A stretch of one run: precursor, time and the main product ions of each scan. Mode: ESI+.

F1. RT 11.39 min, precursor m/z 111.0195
BEGIN PEAKS
109.016:12
106.014:100
100.012:16
98.960:9
98.007:18
97.007:32
96.988:15
78.999:15
END PEAKS

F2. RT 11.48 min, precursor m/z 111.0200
BEGIN PEAKS
111.021:23
109.018:27
106.015:79
100.014:16
97.009:100
89.003:22
88.006:30
87.002:11
END PEAKS

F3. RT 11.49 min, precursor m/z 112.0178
BEGIN PEAKS
110.019:16
109.017:45
108.012:9
106.015:44
100.013:26
99.006:9
98.952:5
98.008:11
97.010:100
89.005:8
88.004:41
END PEAKS

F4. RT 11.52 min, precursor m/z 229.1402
BEGIN PEAKS
229.140:100
189.110:5
156.068:4
149.071:4
END PEAKS

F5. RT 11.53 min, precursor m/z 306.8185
BEGIN PEAKS
305.303:38
305.157:100
264.115:12
253.907:10
192.958:10
191.896:12
190.921:10
189.171:12
181.042:13
148.931:10
138.908:15
85.104:10
82.945:14
80.945:22
END PEAKS

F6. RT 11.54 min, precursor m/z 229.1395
BEGIN PEAKS
229.143:100
204.966:7
201.116:6
199.120:7
199.077:5
190.091:5
186.979:11
162.906:4
148.089:13
108.012:6
91.980:5
END PEAKS

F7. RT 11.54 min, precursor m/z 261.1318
BEGIN PEAKS
261.132:100
259.109:15
257.893:12
251.910:11
243.218:10
233.895:13
220.131:9
218.146:8
193.017:8
175.106:8
163.001:8
152.949:13
132.985:11
80.948:22
END PEAKS

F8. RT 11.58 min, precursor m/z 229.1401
BEGIN PEAKS
229.139:100
211.119:4
200.978:4
186.088:4
184.892:16
148.073:5
147.016:3
119.979:13
90.974:5
END PEAKS

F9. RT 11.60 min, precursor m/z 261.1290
BEGIN PEAKS
261.129:100
238.877:9
238.004:10
230.864:7
230.141:10
228.889:9
220.860:7
215.879:9
190.094:6
186.090:9
184.886:7
164.049:6
90.976:21
82.945:10
END PEAKS

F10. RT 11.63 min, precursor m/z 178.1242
BEGIN PEAKS
178.120:100
153.937:13
134.983:7
133.078:6
119.048:14
101.068:7
END PEAKS

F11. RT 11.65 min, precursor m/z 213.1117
BEGIN PEAKS
213.113:100
173.093:8
157.063:11
142.079:13
133.930:6
133.051:12
END PEAKS

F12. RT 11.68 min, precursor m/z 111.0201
BEGIN PEAKS
109.017:28
106.015:100
100.013:24
97.008:75
96.904:28
88.005:86
END PEAKS

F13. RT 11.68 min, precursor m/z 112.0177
BEGIN PEAKS
109.018:31
107.010:34
106.015:100
101.010:22
100.012:28
98.974:15
98.006:72
97.010:38
89.001:13
88.004:42
END PEAKS

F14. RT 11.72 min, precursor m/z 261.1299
BEGIN PEAKS
261.131:100
258.307:6
238.001:8
228.899:6
220.867:7
204.000:8
203.112:7
184.891:5
162.980:7
151.010:6
115.961:8
90.976:18
END PEAKS

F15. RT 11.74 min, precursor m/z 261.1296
BEGIN PEAKS
261.130:100
246.906:14
243.878:6
242.123:4
219.882:7
211.887:7
210.013:10
209.912:6
190.107:5
184.890:6
173.110:7
138.101:6
90.978:9
80.947:15
END PEAKS

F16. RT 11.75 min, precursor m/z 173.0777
BEGIN PEAKS
173.078:100
131.065:12
130.057:11
118.060:6
END PEAKS

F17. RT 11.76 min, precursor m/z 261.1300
BEGIN PEAKS
261.132:100
259.175:6
259.115:3
233.899:11
222.981:6
218.161:5
147.078:4
135.082:8
118.964:7
80.949:4
END PEAKS

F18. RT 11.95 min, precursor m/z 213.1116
BEGIN PEAKS
213.110:100
173.093:5
172.063:8
170.078:5
146.075:8
130.083:6
END PEAKS

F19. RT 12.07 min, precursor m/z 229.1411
BEGIN PEAKS
229.140:100
211.126:6
202.895:3
193.006:4
189.112:10
186.978:5
186.087:6
181.980:10
167.064:8
163.968:5
148.080:5
145.955:7
142.989:6
118.968:8
END PEAKS

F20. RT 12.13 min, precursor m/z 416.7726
BEGIN PEAKS
393.966:8
361.026:8
347.060:8
310.796:9
286.994:10
273.938:9
248.860:13
248.804:8
242.849:14
190.903:13
184.885:14
132.986:11
82.947:22
80.947:100
END PEAKS

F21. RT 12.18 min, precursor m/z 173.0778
BEGIN PEAKS
173.078:100
130.060:16
128.052:12
112.111:5
END PEAKS

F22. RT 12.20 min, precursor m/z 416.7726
BEGIN PEAKS
415.191:18
398.228:10
371.788:9
299.133:9
266.869:15
190.902:12
184.890:13
180.869:17
143.012:8
132.986:9
90.977:8
87.977:9
82.945:20
80.947:100
END PEAKS

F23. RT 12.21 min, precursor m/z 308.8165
BEGIN PEAKS
307.171:33
267.068:37
258.984:49
236.009:41
208.912:27
184.882:28
164.025:32
158.910:27
140.897:54
138.907:67
107.969:33
82.942:100
82.929:31
80.946:98
END PEAKS

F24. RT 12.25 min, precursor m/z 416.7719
BEGIN PEAKS
415.234:9
398.084:8
329.837:7
290.943:10
252.082:6
248.859:21
208.908:13
190.899:15
190.019:11
132.958:10
123.119:7
108.021:8
82.948:14
80.947:100
END PEAKS

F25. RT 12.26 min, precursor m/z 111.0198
BEGIN PEAKS
109.053:16
107.010:56
106.014:100
100.009:32
98.008:36
97.092:43
97.009:85
92.899:23
83.998:32
END PEAKS

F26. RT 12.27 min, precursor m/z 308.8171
BEGIN PEAKS
307.159:41
263.162:11
251.008:18
238.899:12
230.063:14
218.029:13
190.901:11
190.866:19
142.901:41
140.902:25
138.902:38
134.083:11
82.944:39
80.946:100
END PEAKS

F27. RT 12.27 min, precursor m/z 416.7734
BEGIN PEAKS
414.322:15
399.222:14
396.237:13
336.998:19
328.816:16
250.851:14
248.858:17
242.847:17
198.992:14
190.900:54
184.888:28
133.982:16
90.966:13
80.947:100
END PEAKS

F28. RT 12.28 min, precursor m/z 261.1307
BEGIN PEAKS
261.130:100
256.896:4
248.901:5
238.874:4
221.889:3
220.131:5
206.122:5
205.081:5
194.009:4
192.873:4
189.094:5
185.891:4
170.992:3
90.978:6
END PEAKS

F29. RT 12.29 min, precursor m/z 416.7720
BEGIN PEAKS
346.998:12
288.943:11
286.817:12
242.843:18
221.021:14
216.920:11
190.898:19
184.887:18
182.897:13
162.901:15
155.963:12
90.976:26
82.947:35
80.947:100
END PEAKS

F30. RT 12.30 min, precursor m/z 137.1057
BEGIN PEAKS
137.108:100
119.060:4
80.945:10
79.023:10
END PEAKS

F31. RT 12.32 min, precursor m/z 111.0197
BEGIN PEAKS
109.016:20
106.014:21
100.011:100
97.011:85
88.005:55
END PEAKS

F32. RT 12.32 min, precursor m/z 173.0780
BEGIN PEAKS
173.077:100
171.015:9
154.126:5
151.937:6
130.122:5
130.059:11
114.046:5
END PEAKS

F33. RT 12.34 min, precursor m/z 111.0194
BEGIN PEAKS
109.015:51
108.899:13
106.016:15
100.012:15
98.004:14
97.100:21
97.010:100
89.909:11
END PEAKS

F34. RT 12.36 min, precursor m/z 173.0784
BEGIN PEAKS
173.078:100
130.059:12
118.062:5
END PEAKS

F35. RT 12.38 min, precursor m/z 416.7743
BEGIN PEAKS
414.287:13
413.961:10
361.214:6
349.097:7
347.192:9
325.292:8
301.145:8
216.924:10
208.907:6
191.897:11
182.916:6
107.967:14
90.976:19
80.947:100
END PEAKS

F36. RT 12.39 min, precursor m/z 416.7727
BEGIN PEAKS
414.319:8
414.286:16
370.806:10
370.041:10
365.326:9
355.229:9
354.136:11
310.849:8
296.985:11
248.098:11
190.902:36
184.891:17
90.977:9
80.947:100
END PEAKS

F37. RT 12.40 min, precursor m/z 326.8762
BEGIN PEAKS
284.906:32
284.867:17
261.894:26
258.891:15
256.897:23
243.906:17
238.885:15
233.908:15
230.865:13
216.928:14
210.883:15
158.963:100
140.903:23
90.973:51
END PEAKS

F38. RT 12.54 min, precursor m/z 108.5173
BEGIN PEAKS
98.006:80
97.009:83
92.041:100
END PEAKS

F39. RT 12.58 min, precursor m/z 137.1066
BEGIN PEAKS
137.105:100
120.043:8
END PEAKS

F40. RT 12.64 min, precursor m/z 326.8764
BEGIN PEAKS
313.002:11
284.908:22
279.908:16
261.896:64
253.925:13
238.871:19
216.920:11
215.887:16
210.885:16
184.893:13
165.115:11
158.961:100
136.009:12
90.976:86
END PEAKS

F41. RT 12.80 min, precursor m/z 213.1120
BEGIN PEAKS
213.110:100
199.840:5
195.042:4
194.943:4
192.099:4
172.912:7
172.117:10
154.067:7
153.090:5
130.083:5
109.075:6
END PEAKS

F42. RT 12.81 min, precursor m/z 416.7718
BEGIN PEAKS
415.226:15
414.287:24
302.803:17
301.824:9
295.103:10
278.882:14
268.889:18
248.859:13
226.951:18
208.902:10
180.874:10
107.966:9
82.943:28
80.947:100
END PEAKS

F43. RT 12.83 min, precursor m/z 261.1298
BEGIN PEAKS
261.130:100
251.886:9
238.004:17
206.112:8
202.867:6
201.170:9
200.823:7
184.886:8
160.087:5
151.093:9
90.974:6
82.948:12
80.947:32
END PEAKS

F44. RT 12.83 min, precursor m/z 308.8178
BEGIN PEAKS
307.191:46
307.156:100
305.680:79
275.040:37
249.111:50
242.841:33
238.901:35
226.952:35
173.976:44
158.084:52
92.981:46
82.942:92
80.944:50
END PEAKS

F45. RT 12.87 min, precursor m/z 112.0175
BEGIN PEAKS
109.018:100
105.052:35
103.942:25
100.013:29
99.006:13
98.007:24
97.009:82
88.002:60
END PEAKS

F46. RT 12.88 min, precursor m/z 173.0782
BEGIN PEAKS
173.077:100
130.061:6
85.075:7
END PEAKS

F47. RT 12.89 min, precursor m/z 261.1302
BEGIN PEAKS
261.130:100
256.864:6
229.891:8
228.894:6
220.117:5
218.145:11
205.129:6
194.007:6
159.065:4
134.994:7
90.971:13
90.948:6
END PEAKS

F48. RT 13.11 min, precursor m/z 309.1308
BEGIN PEAKS
309.130:100
307.160:19
272.967:9
266.044:11
252.148:12
240.011:9
232.095:11
209.106:11
184.888:13
142.900:11
140.906:10
133.983:10
82.944:25
80.947:93
END PEAKS

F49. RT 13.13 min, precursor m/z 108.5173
BEGIN PEAKS
100.960:100
92.052:60
END PEAKS

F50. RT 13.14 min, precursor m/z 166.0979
BEGIN PEAKS
166.099:100
149.065:6
125.082:17
124.087:21
124.033:12
123.077:8
84.043:5
84.019:6
83.059:6
81.041:7
END PEAKS

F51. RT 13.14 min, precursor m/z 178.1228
BEGIN PEAKS
178.124:100
160.089:8
137.102:7
136.073:10
132.960:5
119.038:6
113.907:7
107.057:7
END PEAKS

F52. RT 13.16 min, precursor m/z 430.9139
BEGIN PEAKS
429.318:12
429.282:14
428.313:10
362.926:9
353.816:12
292.959:8
274.049:9
237.036:11
226.952:100
222.859:13
185.886:9
158.965:30
90.979:9
80.948:9
END PEAKS

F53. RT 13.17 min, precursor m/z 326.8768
BEGIN PEAKS
281.901:17
279.905:26
263.893:10
257.894:10
256.895:14
251.907:12
243.808:10
238.878:15
221.903:11
216.920:17
190.903:16
158.962:100
90.976:52
80.948:19
END PEAKS

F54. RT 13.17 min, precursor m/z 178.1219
BEGIN PEAKS
178.125:100
171.943:7
163.078:9
161.966:7
161.110:5
155.932:7
153.933:10
137.094:12
119.048:25
90.975:10
80.945:6
END PEAKS

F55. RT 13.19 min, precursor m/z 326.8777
BEGIN PEAKS
325.206:15
324.987:18
279.905:30
267.061:22
261.896:40
243.884:16
235.897:17
216.915:14
212.040:14
208.914:12
190.897:16
158.963:100
122.095:14
90.979:57
END PEAKS

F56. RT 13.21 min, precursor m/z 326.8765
BEGIN PEAKS
286.996:12
279.904:14
261.876:18
256.885:12
233.901:21
230.892:17
218.927:18
216.924:15
210.874:13
207.185:12
158.965:100
148.086:11
116.978:16
90.976:41
END PEAKS

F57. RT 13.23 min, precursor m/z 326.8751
BEGIN PEAKS
284.905:17
281.900:15
279.961:11
279.905:12
261.889:12
252.909:10
240.206:14
236.893:13
190.971:16
190.904:10
158.964:52
140.896:12
108.988:15
90.976:100
END PEAKS

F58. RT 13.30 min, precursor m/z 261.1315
BEGIN PEAKS
261.131:100
259.179:6
256.262:3
237.999:4
227.062:19
214.882:6
205.036:4
189.094:8
161.015:7
159.078:5
147.038:3
122.981:6
90.976:20
80.945:6
END PEAKS

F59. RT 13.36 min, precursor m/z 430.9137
BEGIN PEAKS
429.324:10
362.944:9
362.922:10
356.059:11
306.883:10
294.998:9
264.857:13
261.054:10
242.843:9
226.950:100
190.902:9
158.961:23
135.004:12
90.976:32
END PEAKS

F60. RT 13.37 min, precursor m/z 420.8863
BEGIN PEAKS
419.284:16
352.895:10
286.099:13
284.903:16
228.015:11
226.950:100
218.916:25
216.921:100
205.170:10
190.891:12
171.147:11
90.978:53
82.943:10
80.947:26
END PEAKS

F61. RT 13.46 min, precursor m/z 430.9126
BEGIN PEAKS
429.317:20
429.275:19
428.312:18
428.247:25
363.049:13
313.021:11
294.935:16
252.872:13
226.950:100
158.964:48
135.009:12
90.979:25
82.945:14
80.948:13
END PEAKS

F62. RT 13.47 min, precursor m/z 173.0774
BEGIN PEAKS
173.079:100
152.045:6
130.062:14
99.057:3
95.017:4
90.978:3
END PEAKS

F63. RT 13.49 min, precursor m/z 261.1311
BEGIN PEAKS
261.131:100
238.002:14
236.880:6
213.981:5
204.153:5
203.108:13
199.066:5
194.008:7
189.012:8
170.992:8
161.087:8
158.959:9
138.103:6
126.968:8
END PEAKS

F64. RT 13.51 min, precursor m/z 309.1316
BEGIN PEAKS
309.132:100
307.192:8
307.152:14
270.103:9
250.864:11
240.888:11
222.969:10
185.891:12
182.008:10
140.903:10
138.906:17
121.026:12
107.971:18
80.947:16
END PEAKS

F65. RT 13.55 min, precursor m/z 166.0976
BEGIN PEAKS
166.100:100
151.009:4
148.092:11
148.074:4
125.099:6
124.083:18
121.974:6
80.950:6
END PEAKS

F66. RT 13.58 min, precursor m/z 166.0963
BEGIN PEAKS
166.098:100
151.016:10
148.082:6
147.086:8
126.101:6
125.103:11
125.078:10
124.087:20
122.081:12
107.060:12
83.061:8
82.948:8
81.044:9
80.945:7
END PEAKS

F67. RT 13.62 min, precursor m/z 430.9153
BEGIN PEAKS
429.298:6
428.312:7
362.930:14
340.799:6
315.963:5
243.944:7
227.954:6
226.949:100
216.883:6
202.970:5
196.876:6
135.000:7
90.977:22
80.948:9
END PEAKS

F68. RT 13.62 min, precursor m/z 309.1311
BEGIN PEAKS
309.128:100
269.008:8
258.086:10
200.039:5
184.885:13
175.033:6
174.945:9
158.961:24
140.904:15
124.084:9
94.892:11
90.974:12
82.943:10
80.947:12
END PEAKS

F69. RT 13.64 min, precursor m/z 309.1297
BEGIN PEAKS
309.128:100
307.021:6
226.950:12
210.087:8
173.017:6
172.984:8
158.959:6
140.905:12
82.946:10
END PEAKS

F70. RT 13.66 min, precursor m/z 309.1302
BEGIN PEAKS
309.132:100
307.180:7
306.017:11
288.105:7
274.094:9
267.299:9
252.067:9
223.095:6
185.112:11
184.902:11
176.087:10
147.090:8
82.943:8
80.946:16
END PEAKS

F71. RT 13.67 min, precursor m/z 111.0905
BEGIN PEAKS
111.090:100
109.021:49
107.013:21
106.014:32
105.991:29
100.014:24
97.011:28
88.004:22
END PEAKS

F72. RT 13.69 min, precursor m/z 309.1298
BEGIN PEAKS
309.129:100
269.074:11
266.145:14
250.972:14
224.927:10
190.017:9
184.892:21
171.038:9
151.014:13
148.936:18
138.901:10
91.980:13
90.975:28
80.947:10
END PEAKS

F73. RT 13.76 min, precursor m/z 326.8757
BEGIN PEAKS
305.966:7
279.924:9
279.899:15
267.059:9
261.892:9
260.936:6
233.900:14
218.101:6
168.176:7
158.962:26
128.107:7
115.968:6
98.915:6
90.976:100
END PEAKS

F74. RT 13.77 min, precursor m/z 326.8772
BEGIN PEAKS
325.184:20
279.906:9
270.978:9
263.890:10
261.903:9
258.011:9
226.956:18
220.864:13
190.899:9
189.044:9
188.974:10
158.962:93
90.975:100
80.948:12
END PEAKS

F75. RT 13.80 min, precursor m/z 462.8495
BEGIN PEAKS
461.001:10
460.296:13
298.858:8
287.202:8
241.911:8
226.952:100
216.921:13
195.043:8
189.014:9
162.996:7
158.963:29
135.006:15
90.976:33
90.944:7
END PEAKS

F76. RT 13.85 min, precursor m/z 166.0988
BEGIN PEAKS
166.098:100
148.106:9
141.986:5
133.972:15
127.083:6
124.109:8
124.086:29
107.057:6
83.061:9
END PEAKS

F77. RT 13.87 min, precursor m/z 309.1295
BEGIN PEAKS
309.129:100
307.292:10
287.026:13
250.996:10
249.171:12
242.844:14
241.002:13
208.085:9
190.025:15
184.893:20
178.038:11
124.086:13
106.950:12
87.975:12
END PEAKS

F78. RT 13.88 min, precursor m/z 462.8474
BEGIN PEAKS
461.242:10
399.325:8
326.870:7
269.139:7
254.868:8
226.950:100
214.988:9
206.896:10
167.046:7
158.964:37
132.988:8
91.976:7
90.976:25
82.946:10
END PEAKS

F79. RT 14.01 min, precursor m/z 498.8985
BEGIN PEAKS
430.911:26
362.917:32
347.198:11
341.963:11
267.060:13
242.853:17
236.970:9
226.951:100
190.023:10
184.887:28
158.962:55
90.976:39
90.939:10
80.947:16
END PEAKS

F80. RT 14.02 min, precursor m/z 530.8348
BEGIN PEAKS
529.307:13
484.152:16
469.931:11
462.702:10
362.926:15
321.861:13
291.046:14
288.050:12
236.012:13
226.948:100
226.921:23
210.887:18
158.964:40
90.974:20
END PEAKS

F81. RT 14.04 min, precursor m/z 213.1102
BEGIN PEAKS
213.112:100
153.107:7
152.144:6
108.082:7
END PEAKS

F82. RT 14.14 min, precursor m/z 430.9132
BEGIN PEAKS
429.321:12
411.959:8
290.118:9
252.885:10
240.984:9
235.996:10
226.953:100
205.136:8
184.889:8
162.994:12
158.963:41
158.930:8
135.001:21
90.975:38
END PEAKS

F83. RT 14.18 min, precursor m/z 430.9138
BEGIN PEAKS
429.334:12
429.285:13
429.110:8
428.998:7
428.309:11
292.829:6
260.944:10
258.008:6
243.953:9
226.950:100
174.954:6
158.962:21
148.966:8
90.976:53
END PEAKS

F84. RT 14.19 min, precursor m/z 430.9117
BEGIN PEAKS
389.005:6
377.701:8
362.931:16
362.896:5
264.851:5
237.081:6
226.951:100
190.018:6
180.860:6
169.018:6
168.039:5
158.962:32
135.001:12
90.976:19
END PEAKS

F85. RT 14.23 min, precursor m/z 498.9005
BEGIN PEAKS
496.946:10
430.917:14
362.926:29
328.999:6
228.949:8
226.951:100
208.915:7
206.896:14
191.893:7
158.963:29
135.003:8
128.951:6
101.072:9
90.976:25
END PEAKS

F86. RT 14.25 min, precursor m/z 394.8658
BEGIN PEAKS
393.203:15
379.320:11
307.867:7
266.981:16
239.918:9
229.036:10
226.950:100
210.989:8
198.859:11
196.865:9
172.913:11
158.963:59
135.000:12
90.976:30
END PEAKS

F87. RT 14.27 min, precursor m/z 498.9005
BEGIN PEAKS
428.994:16
362.921:49
354.999:15
274.871:13
252.876:12
241.127:12
226.953:100
216.920:24
184.890:14
162.993:24
158.963:80
154.971:12
99.087:15
90.974:23
END PEAKS

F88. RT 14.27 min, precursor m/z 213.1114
BEGIN PEAKS
213.112:100
197.070:6
195.130:7
173.095:6
170.191:6
130.087:9
115.019:10
END PEAKS

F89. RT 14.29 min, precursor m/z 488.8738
BEGIN PEAKS
487.323:66
420.891:20
354.899:17
352.891:23
352.818:12
226.945:34
218.915:16
216.922:100
184.887:17
162.998:11
159.969:13
158.963:13
106.951:12
90.976:35
END PEAKS

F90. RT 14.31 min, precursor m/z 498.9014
BEGIN PEAKS
497.227:13
430.927:14
369.784:14
362.928:25
328.849:17
298.961:14
294.942:14
226.952:100
216.923:24
208.909:14
208.889:12
158.964:71
147.009:15
90.975:19
END PEAKS

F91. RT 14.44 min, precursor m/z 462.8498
BEGIN PEAKS
440.318:8
327.890:10
326.884:9
270.971:7
263.937:9
243.875:9
242.916:8
226.953:100
196.873:8
158.964:52
156.022:7
135.004:13
90.976:37
80.949:9
END PEAKS

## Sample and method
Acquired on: maXis
Run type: pooled QC
Project: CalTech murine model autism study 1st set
